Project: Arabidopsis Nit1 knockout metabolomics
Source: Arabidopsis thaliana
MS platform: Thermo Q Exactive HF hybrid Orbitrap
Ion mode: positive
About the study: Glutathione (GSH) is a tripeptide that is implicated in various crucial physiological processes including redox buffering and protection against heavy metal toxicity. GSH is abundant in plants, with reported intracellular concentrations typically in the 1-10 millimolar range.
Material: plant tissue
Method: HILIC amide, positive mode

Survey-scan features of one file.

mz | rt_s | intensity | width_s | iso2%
191.122 | 582 | 7.4e5 | 24 | -
74.060 | 582 | 6.8e5 | 11 | -
204.134 | 583 | 7.0e5 | 3 | -
214.102 | 583 | 7.6e5 | 19 | -
130.050 | 584 | 4.8e6 | 14 | -
74.097 | 584 | 2.6e6 | 6 | -
147.077 | 584 | 1.7e6 | 22 | -
276.156 | 584 | 7.7e5 | 5 | -
184.986 | 584 | 6.7e5 | 11 | -
106.050 | 584 | 6.5e5 | 9 | -
233.186 | 584 | 6.0e5 | 17 | -
84.045 | 584 | 1.6e6 | 4 | -
337.172 | 584 | 6.4e5 | 3 | -
424.103 | 585 | 7.2e5 | 3 | -
289.162 | 585 | 5.7e5 | 2 | -
374.130 | 586 | 2.6e6 | 3 | 3
379.085 | 586 | 1.5e6 | 3 | -
116.071 | 586 | 1.4e6 | 9 | -
277.140 | 586 | 7.1e5 | 2 | -
502.117 | 587 | 5.1e6 | 2 | 8
304.151 | 587 | 2.4e6 | 6 | -
84.044 | 587 | 1.4e6 | 2 | -
243.218 | 587 | 5.6e5 | 5 | -
118.065 | 587 | 1.6e6 | 3 | -
83.536 | 589 | 2.3e6 | 1 | -
201.974 | 589 | 6.6e5 | 4 | -
377.534 | 589 | 6.6e5 | 2 | -
168.565 | 589 | 6.3e5 | 3 | -
129.139 | 589 | 4.4e6 | 3 | -
155.030 | 589 | 2.4e6 | 10 | -
269.011 | 589 | 1.8e6 | 7 | -
231.218 | 589 | 1.7e6 | 9 | -
112.112 | 589 | 1.5e6 | 3 | -
340.968 | 589 | 1.3e6 | 5 | -
401.940 | 589 | 1.3e6 | 7 | -
160.181 | 589 | 1.2e6 | 3 | -
468.914 | 589 | 9.1e5 | 4 | -
428.934 | 589 | 8.5e5 | 5 | -
316.951 | 589 | 8.2e5 | 7 | -
84.081 | 589 | 6.9e5 | 2 | -
698.873 | 589 | 6.8e5 | 2 | -
359.975 | 589 | 6.8e5 | 6 | -
395.961 | 589 | 6.6e5 | 2 | -
610.889 | 589 | 6.2e5 | 4 | -
147.162 | 589 | 6.0e5 | 2 | -
469.915 | 589 | 5.9e5 | 4 | -
384.927 | 589 | 5.8e5 | 4 | -
297.944 | 589 | 5.7e5 | 6 | -
499.908 | 589 | 5.7e5 | 4 | -
383.930 | 589 | 5.7e5 | 5 | -
424.956 | 590 | 5.1e6 | 6 | -
425.953 | 590 | 4.8e6 | 6 | 21
95.044 | 590 | 4.3e6 | 4 | -
94.545 | 590 | 3.3e6 | 3 | -
73.532 | 590 | 2.4e6 | 6 | -
182.963 | 590 | 2.4e6 | 7 | -
380.993 | 590 | 2.4e6 | 7 | -
170.046 | 590 | 2.4e6 | 8 | -
125.038 | 590 | 2.3e6 | 2 | -
310.976 | 590 | 2.2e6 | 4 | -
311.972 | 590 | 2.1e6 | 6 | 16
141.051 | 590 | 2.0e6 | 4 | -
72.081 | 590 | 1.9e6 | 5 | -
123.055 | 590 | 1.8e6 | 3 | -
327.985 | 590 | 1.8e6 | 7 | -
100.024 | 590 | 1.6e6 | 9 | -
103.050 | 590 | 1.2e6 | 7 | -
412.921 | 590 | 1.2e6 | 5 | 36
584.893 | 590 | 1.0e6 | 4 | -
164.067 | 590 | 1.0e6 | 2 | -
537.935 | 590 | 9.7e5 | 4 | -
66.252 | 590 | 9.6e5 | 7 | -
451.950 | 590 | 9.3e5 | 4 | -
269.949 | 590 | 9.3e5 | 7 | -
612.888 | 590 | 9.1e5 | 3 | -
583.895 | 590 | 8.9e5 | 4 | -
516.918 | 590 | 8.7e5 | 4 | -
328.986 | 590 | 8.6e5 | 7 | -
329.983 | 590 | 8.4e5 | 7 | -
515.920 | 590 | 8.3e5 | 5 | -
497.910 | 590 | 8.0e5 | 5 | -
241.016 | 590 | 7.5e5 | 3 | -
84.011 | 590 | 7.3e5 | 8 | -
452.951 | 590 | 7.2e5 | 3 | -
298.941 | 590 | 7.0e5 | 4 | -
333.965 | 590 | 7.0e5 | 3 | -
403.938 | 590 | 6.9e5 | 5 | -
538.937 | 590 | 6.7e5 | 4 | -
470.912 | 590 | 6.4e5 | 6 | -
324.033 | 590 | 6.2e5 | 2 | -
382.991 | 590 | 6.1e5 | 1 | -
524.904 | 590 | 6.0e5 | 3 | -
83.015 | 590 | 6.0e5 | 7 | -
66.254 | 590 | 5.6e5 | 8 | -
525.905 | 590 | 5.3e5 | 2 | -
335.074 | 590 | 4.1e6 | 2 | -
338.971 | 590 | 3.7e6 | 7 | -
296.943 | 590 | 1.5e6 | 5 | -
403.049 | 590 | 1.5e6 | 2 | -
287.960 | 590 | 1.2e6 | 6 | -
324.213 | 590 | 1.0e6 | 3 | -
245.995 | 590 | 8.5e5 | 7 | -
304.969 | 590 | 8.3e5 | 5 | -
184.960 | 590 | 7.6e5 | 7 | -
471.024 | 590 | 7.2e5 | 2 | -
613.888 | 590 | 6.4e5 | 3 | -
357.977 | 591 | 4.9e6 | 6 | -
82.014 | 591 | 3.6e6 | 8 | -
339.967 | 591 | 3.5e6 | 7 | -
286.959 | 591 | 3.0e6 | 7 | -
200.973 | 591 | 2.9e6 | 5 | -
400.939 | 591 | 2.8e6 | 5 | -
218.984 | 591 | 2.3e6 | 4 | 31
268.948 | 591 | 2.0e6 | 7 | -
68.982 | 591 | 1.9e6 | 6 | -
410.924 | 591 | 1.8e6 | 6 | -
332.964 | 591 | 1.8e6 | 7 | -
86.993 | 591 | 1.5e6 | 8 | -
114.004 | 591 | 1.4e6 | 8 | -
323.091 | 591 | 1.3e6 | 10 | -
288.956 | 591 | 1.3e6 | 5 | -
496.909 | 591 | 1.3e6 | 5 | -
411.925 | 591 | 1.1e6 | 5 | -
514.920 | 591 | 1.1e6 | 6 | -
498.907 | 591 | 9.1e5 | 4 | -
334.962 | 591 | 8.8e5 | 4 | -
226.988 | 591 | 8.5e5 | 7 | -
202.971 | 591 | 8.3e5 | 5 | -
270.945 | 591 | 8.3e5 | 7 | -
315.955 | 591 | 8.2e5 | 7 | -
640.884 | 591 | 7.5e5 | 3 | -
91.542 | 591 | 4.6e6 | 5 | -
83.038 | 591 | 4.1e6 | 3 | -
314.954 | 591 | 2.2e6 | 6 | -
402.937 | 591 | 1.5e6 | 6 | -
71.029 | 591 | 1.5e6 | 5 | -
582.894 | 591 | 9.3e5 | 4 | -
62.024 | 591 | 8.2e5 | 6 | -
341.102 | 591 | 6.9e5 | 9 | -
539.934 | 591 | 6.7e5 | 6 | -
132.014 | 591 | 6.4e5 | 10 | -
183.964 | 591 | 5.9e5 | 6 | -
92.043 | 591 | 5.8e5 | 4 | -
453.948 | 591 | 5.5e5 | 4 | -
227.984 | 591 | 5.5e5 | 2 | -
92.541 | 592 | 7.5e5 | 5 | -
94.546 | 592 | 2.8e6 | 6 | -
379.997 | 592 | 2.7e6 | 7 | -
124.041 | 592 | 1.5e6 | 4 | -
382.928 | 592 | 1.1e6 | 6 | -
381.995 | 592 | 1.0e6 | 6 | -
164.067 | 592 | 9.1e5 | 3 | -
180.073 | 592 | 8.1e5 | 4 | -
151.024 | 592 | 6.6e5 | 6 | -
94.547 | 592 | 1.6e6 | 4 | -
129.023 | 593 | 2.7e6 | 6 | -
77.039 | 593 | 6.9e5 | 2 | -
83.038 | 593 | 2.6e6 | 3 | -
110.005 | 593 | 7.0e5 | 5 | -
151.030 | 594 | 1.9e6 | 4 | -
202.192 | 594 | 1.7e6 | 10 | -
146.081 | 594 | 7.7e5 | 7 | -
102.128 | 595 | 7.4e5 | 11 | -
168.026 | 596 | 9.3e5 | 12 | -
83.039 | 596 | 5.8e5 | 4 | -
74.097 | 597 | 2.6e6 | 20 | -
217.202 | 597 | 8.4e5 | 2 | -
143.155 | 597 | 6.2e5 | 3 | -
112.013 | 598 | 7.0e5 | 3 | -
152.039 | 599 | 3.6e6 | 6 | -
203.223 | 599 | 2.4e6 | 8 | -
75.092 | 599 | 1.2e6 | 4 | -
328.121 | 599 | 1.1e6 | 3 | -
144.696 | 599 | 8.7e5 | 3 | -
147.655 | 599 | 7.9e5 | 3 | -
214.140 | 599 | 5.3e6 | 3 | 15
130.142 | 599 | 4.6e6 | 5 | -
84.081 | 599 | 3.4e6 | 4 | -
148.342 | 599 | 8.8e5 | 3 | -
144.036 | 599 | 8.3e5 | 2 | -
184.074 | 600 | 2.6e6 | 13 | -
216.096 | 600 | 7.8e5 | 3 | -
77.039 | 600 | 7.7e5 | 5 | -
326.120 | 600 | 1.2e6 | 3 | -
146.196 | 600 | 1.1e6 | 3 | -
148.338 | 600 | 6.2e5 | 3 | -
144.040 | 601 | 5.5e5 | 3 | -
118.086 | 601 | 2.5e6 | 7 | -
118.065 | 602 | 2.0e6 | 32 | -
77.039 | 605 | 6.7e5 | 6 | -
118.086 | 605 | 2.8e6 | 5 | -
259.148 | 606 | 5.5e5 | 9 | -
130.050 | 606 | 2.8e6 | 20 | -
72.081 | 607 | 1.9e6 | 2 | -
307.084 | 608 | 7.2e5 | 3 | -
280.993 | 608 | 1.2e6 | 3 | -
233.198 | 608 | 5.4e5 | 2 | -
239.967 | 609 | 1.5e6 | 9 | -
160.181 | 609 | 1.4e6 | 4 | -
257.977 | 609 | 1.1e6 | 10 | -
